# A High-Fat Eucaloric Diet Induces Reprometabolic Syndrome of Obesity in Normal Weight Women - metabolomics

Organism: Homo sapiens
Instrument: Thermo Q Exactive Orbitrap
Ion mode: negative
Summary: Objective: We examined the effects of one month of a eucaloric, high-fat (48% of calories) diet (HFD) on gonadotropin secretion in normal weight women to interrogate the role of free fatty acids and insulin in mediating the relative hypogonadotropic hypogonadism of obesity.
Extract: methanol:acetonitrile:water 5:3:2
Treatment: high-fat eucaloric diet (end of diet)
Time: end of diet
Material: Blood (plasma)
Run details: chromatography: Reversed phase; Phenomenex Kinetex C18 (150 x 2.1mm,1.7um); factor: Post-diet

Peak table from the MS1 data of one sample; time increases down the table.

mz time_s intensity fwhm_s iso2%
885.550 163 7.4e4 3 -
463.344 163 2.6e5 5 -
419.152 163 2.5e5 3 -
94.028 163 1.3e5 7 -
728.552 163 1.2e5 6 -
144.922 163 1.2e5 15 -
467.315 163 1.1e5 3 -
491.375 163 9.7e4 10 -
332.138 163 8.7e4 3 -
168.077 163 8.0e4 6 -
125.034 163 4.0e5 32 -
180.077 163 2.5e5 33 -
110.043 163 2.4e5 18 -
139.050 163 2.1e5 20 -
214.085 163 1.4e5 4 -
227.069 163 1.4e5 9 -
77.013 163 1.3e5 16 -
124.014 163 1.2e5 4 -
212.057 163 1.1e5 6 -
148.087 163 1.1e5 10 -
236.094 163 1.0e5 4 -
185.066 163 9.7e4 4 -
116.034 163 9.5e4 19 -
115.919 163 9.2e4 4 -
536.381 164 1.7e5 11 -
160.934 164 1.3e5 15 -
489.359 164 1.2e5 5 -
521.391 164 1.2e5 5 -
389.275 164 1.1e5 12 -
453.359 164 9.2e4 3 -
259.095 164 7.5e4 3 -
125.071 164 7.5e4 2 -
135.055 165 3.0e5 35 -
162.086 165 1.0e5 12 -
205.966 165 9.9e4 4 -
118.003 165 9.3e4 2 -
135.038 165 8.8e4 3 -
147.075 165 8.6e4 14 -
281.127 165 7.9e4 2 -
124.058 165 7.8e4 4 -
185.070 165 6.6e4 2 -
108.046 165 6.7e4 3 -
688.582 165 6.5e4 2 -
375.314 166 8.7e4 2 -
72.008 166 8.6e4 9 -
377.274 166 9.6e4 7 -
511.400 166 7.6e4 1 -
84.021 166 6.8e4 3 -
332.138 166 5.9e4 2 -
221.104 167 7.0e4 6 -
571.513 167 3.2e5 2 -
287.223 167 1.6e5 2 -
309.205 167 9.9e4 2 -
317.127 167 6.5e4 3 -
171.138 167 6.1e4 2 -
216.853 167 2.6e5 10 -
389.289 167 2.0e5 8 -
299.259 167 1.5e5 9 -
521.390 167 1.4e5 9 -
557.458 167 1.3e5 4 -
433.332 167 1.2e5 7 -
87.044 167 1.0e5 8 -
817.580 167 9.3e4 3 -
840.577 167 8.7e4 9 -
587.340 167 8.2e4 7 -
803.564 167 7.6e4 3 -
414.305 167 7.3e4 4 -
792.578 167 7.1e4 2 -
184.915 167 6.9e4 3 -
161.913 167 6.0e4 3 -
517.390 168 1.1e5 4 -
108.046 168 6.7e4 3 -
840.534 168 6.4e4 5 -
313.239 168 1.3e5 2 -
597.529 169 2.5e5 2 -
335.221 169 8.5e4 1 -
415.307 169 2.2e5 2 -
116.923 169 2.1e5 10 -
401.291 169 1.0e5 2 -
122.032 169 5.6e4 3 -
890.465 169 5.5e4 4 -
103.039 170 9.0e4 9 -
240.089 170 1.1e5 15 -
192.088 171 1.2e5 7 -
213.078 171 1.2e5 8 -
319.143 171 1.0e5 13 -
201.097 171 1.0e5 13 -
265.096 171 9.9e4 6 -
213.097 171 9.4e4 4 -
290.116 171 9.3e4 8 -
236.094 171 9.2e4 6 -
108.046 171 8.3e4 2 -
332.138 171 8.3e4 4 -
143.070 171 7.5e4 8 -
206.076 171 6.7e4 3 -
139.069 171 6.4e4 4 -
293.249 172 1.0e5 3 -
147.055 172 9.6e4 13 -
118.003 172 9.5e4 5 -
190.109 172 8.6e4 3 -
113.071 172 7.8e4 6 -
112.039 172 7.4e4 5 -
141.029 172 7.0e4 4 -
133.040 172 3.6e5 30 -
116.923 172 2.6e5 7 -
176.065 172 8.3e4 3 -
149.035 172 7.1e4 5 -
415.322 173 1.5e5 3 -
285.083 173 1.4e5 13 -
365.219 173 1.0e5 13 -
94.040 173 3.7e5 8 -
392.309 173 2.6e5 32 -
389.336 173 2.5e5 33 -
473.385 173 1.8e5 8 -
84.019 173 1.7e5 6 -
108.032 173 1.6e5 6 -
389.331 173 1.5e5 12 -
375.319 173 1.4e5 13 -
594.376 173 1.3e5 11 -
94.028 173 1.3e5 6 -
151.070 173 1.1e5 13 -
785.671 173 1.1e5 11 -
224.069 173 1.0e5 6 -
116.934 173 9.8e4 5 -
110.023 173 9.6e4 13 -
116.893 173 9.3e4 5 -
128.024 173 9.2e4 6 -
877.580 173 8.6e4 13 -
119.035 173 4.6e5 6 -
612.386 173 1.6e5 17 -
102.008 173 8.9e4 4 -
534.355 174 2.1e5 9 -
227.069 174 1.4e5 7 -
250.085 174 1.2e5 17 -
281.127 174 1.1e5 6 -
688.582 174 8.3e4 7 -
792.579 174 8.0e4 3 -
540.436 174 3.5e5 3 -
168.077 174 8.2e4 7 -
280.095 174 9.0e4 3 -
119.035 175 4.8e5 4 -
116.923 175 3.8e5 3 -
329.288 175 2.1e5 13 -
580.361 175 1.6e5 14 -
84.021 175 1.3e5 7 -
701.536 175 1.2e5 8 -
132.922 175 1.2e5 5 -
121.003 175 1.2e5 3 -
112.998 175 1.1e5 12 -
206.076 175 1.1e5 24 -
551.363 175 1.1e5 5 -
133.943 175 1.1e5 4 -
230.068 175 1.0e5 11 -
186.041 175 9.8e4 5 -
284.127 175 8.4e4 4 -
97.328 175 8.3e4 23 -
671.297 175 7.9e4 3 -
474.388 175 7.6e4 4 -
862.554 175 7.4e4 2 -
367.358 175 7.1e4 3 -
533.352 175 5.3e5 11 -
727.548 175 3.8e5 18 -
611.384 175 3.6e5 14 -
180.033 175 3.5e5 28 -
593.373 175 2.9e5 13 -
611.330 175 2.8e5 25 -
284.268 175 2.2e5 12 -
701.595 175 2.1e5 12 -
403.325 175 1.8e5 17 -
671.351 175 1.6e5 8 -
423.348 175 1.4e5 6 -
779.571 175 1.4e5 5 -
87.839 175 1.3e5 10 -
598.371 175 1.3e5 10 -
144.043 175 1.3e5 6 -
891.596 175 1.2e5 14 -
657.335 175 1.2e5 5 -
268.095 175 1.1e5 13 -
214.084 175 1.0e5 6 -
209.058 175 1.0e5 3 -
256.095 175 1.0e5 6 -
144.019 175 9.8e4 2 -
263.105 175 9.0e4 2 -
277.096 175 8.9e4 3 -
85.173 175 7.6e4 10 -
155.001 175 3.4e5 6 -
140.985 175 1.3e5 7 -
201.957 175 1.1e5 4 -
613.559 175 1.1e5 4 -
253.096 175 9.3e4 7 -
101.034 175 7.9e4 3 -
116.931 176 2.9e5 7 -
182.950 176 1.1e5 7 -
141.019 176 8.9e4 2 -
253.104 176 8.7e4 6 -
115.014 176 4.8e5 1 -
108.046 176 1.1e5 6 -
491.375 176 1.0e5 5 -
411.348 176 2.8e5 4 -
861.551 176 2.2e5 8 -
